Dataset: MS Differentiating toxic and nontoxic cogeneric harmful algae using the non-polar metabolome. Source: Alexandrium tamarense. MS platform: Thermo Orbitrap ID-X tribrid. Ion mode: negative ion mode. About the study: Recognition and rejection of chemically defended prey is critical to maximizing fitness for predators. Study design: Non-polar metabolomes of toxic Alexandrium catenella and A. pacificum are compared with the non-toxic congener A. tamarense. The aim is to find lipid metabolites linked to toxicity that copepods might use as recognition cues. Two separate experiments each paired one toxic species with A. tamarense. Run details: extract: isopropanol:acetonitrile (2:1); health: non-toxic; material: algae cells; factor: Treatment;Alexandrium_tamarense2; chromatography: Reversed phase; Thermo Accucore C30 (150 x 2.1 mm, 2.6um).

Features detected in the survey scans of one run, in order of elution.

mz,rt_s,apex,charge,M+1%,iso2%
559.348,67,2.5e5,-,-,-
570.336,67,1.8e5,-,-,-
427.270,67,1.1e6,1,38,-
453.286,67,8.7e5,1,28,-
415.270,67,8.5e5,-,-,-
527.324,67,7.3e5,1,32,-
423.275,67,5.1e5,1,32,-
495.297,67,5.1e5,-,-,-
571.348,67,5.1e5,-,-,-
459.297,67,3.6e5,-,-,-
365.233,67,3.5e5,-,-,-
537.308,67,3.5e5,-,-,-
458.285,67,3.0e5,-,-,-
1116.709,67,2.2e5,-,-,-
687.396,67,2.2e5,-,-,-
417.205,67,2.1e5,-,-,-
482.285,67,1.8e5,-,-,-
515.243,67,1.8e5,-,-,-
299.223,68,1.1e6,-,-,-
557.333,68,5.0e5,-,-,-
473.313,68,3.0e5,-,-,-
1068.706,68,2.9e5,-,-,-
639.375,68,2.6e5,-,-,-
600.347,68,1.7e5,-,-,-
417.286,68,1.6e5,-,-,-
373.259,69,3.3e5,-,-,-
601.268,69,1.9e5,-,-,-
442.289,69,3.4e5,-,-,-
701.412,69,1.7e5,-,-,-
510.316,69,1.7e5,-,-,-
1127.724,70,2.7e5,1,61,-
551.324,70,2.3e5,-,-,-
357.207,70,1.7e5,-,-,-
441.159,70,2.1e5,-,-,-
557.242,70,1.9e5,-,-,-
241.181,70,1.8e5,-,-,-
497.313,71,7.7e5,-,-,-
443.302,71,5.2e5,1,35,-
309.207,71,4.2e5,-,-,-
309.153,71,2.9e5,-,-,-
667.370,71,2.1e5,-,-,-
1123.649,71,1.8e5,-,-,-
615.284,71,1.8e5,-,-,-
579.317,71,1.6e5,-,-,-
413.291,71,9.3e5,-,-,-
300.226,71,2.2e5,-,-,-
431.184,72,9.6e5,1,19,-
687.310,72,2.0e5,-,-,-
554.341,72,1.9e5,-,-,-
384.124,72,1.8e5,-,-,-
412.279,72,3.3e5,-,-,-
677.281,72,3.0e5,-,-,-
379.249,72,2.6e5,-,-,-
330.237,73,1.9e5,-,-,-
570.336,73,1.7e5,-,-,-
499.201,73,1.7e5,-,-,-
400.279,74,4.5e5,-,-,-
289.181,74,2.5e5,-,-,-
717.334,75,8.1e5,1,41,-
414.294,75,2.5e5,-,-,-
425.291,75,1.3e6,-,-,-
255.197,76,1.0e6,1,20,-
517.339,76,1.7e5,-,-,-
329.233,77,9.9e5,-,-,-
1165.650,77,9.3e5,1,66,22
208.098,77,7.9e5,1,17,-
286.211,77,2.4e5,-,-,-
465.286,77,2.4e5,-,-,-
324.226,77,2.3e5,-,-,-
477.290,77,1.8e5,-,-,-
523.329,78,3.4e5,1,33,-
405.241,78,2.0e5,-,-,-
168.836,79,4.9e5,-,-,-
173.435,79,2.3e5,-,-,-
323.223,79,9.5e5,-,-,-
562.956,79,6.0e5,-,-,-
315.254,79,2.4e5,-,-,-
447.216,79,1.8e5,-,-,-
298.156,80,1.2e6,-,-,-
382.268,80,3.7e5,-,-,-
529.249,80,1.9e5,-,-,-
215.165,81,3.5e5,-,-,-
554.333,81,1.8e5,-,-,-
411.275,81,9.1e5,-,-,-
499.329,81,8.2e5,-,-,-
511.329,81,7.5e5,-,-,-
467.302,81,6.6e5,-,-,-
269.213,81,5.1e5,1,23,-
437.291,81,5.0e5,-,-,-
553.340,81,4.6e5,-,-,-
426.294,81,3.4e5,-,-,-
299.149,81,3.3e5,-,-,-
479.302,81,2.4e5,-,-,-
613.268,81,1.7e5,-,-,-
421.260,81,1.6e5,-,-,-
485.313,82,8.3e5,-,-,-
387.275,82,5.4e5,-,-,-
541.339,82,4.7e5,1,41,-
498.316,82,2.3e5,-,-,-
271.228,82,2.8e5,-,-,-
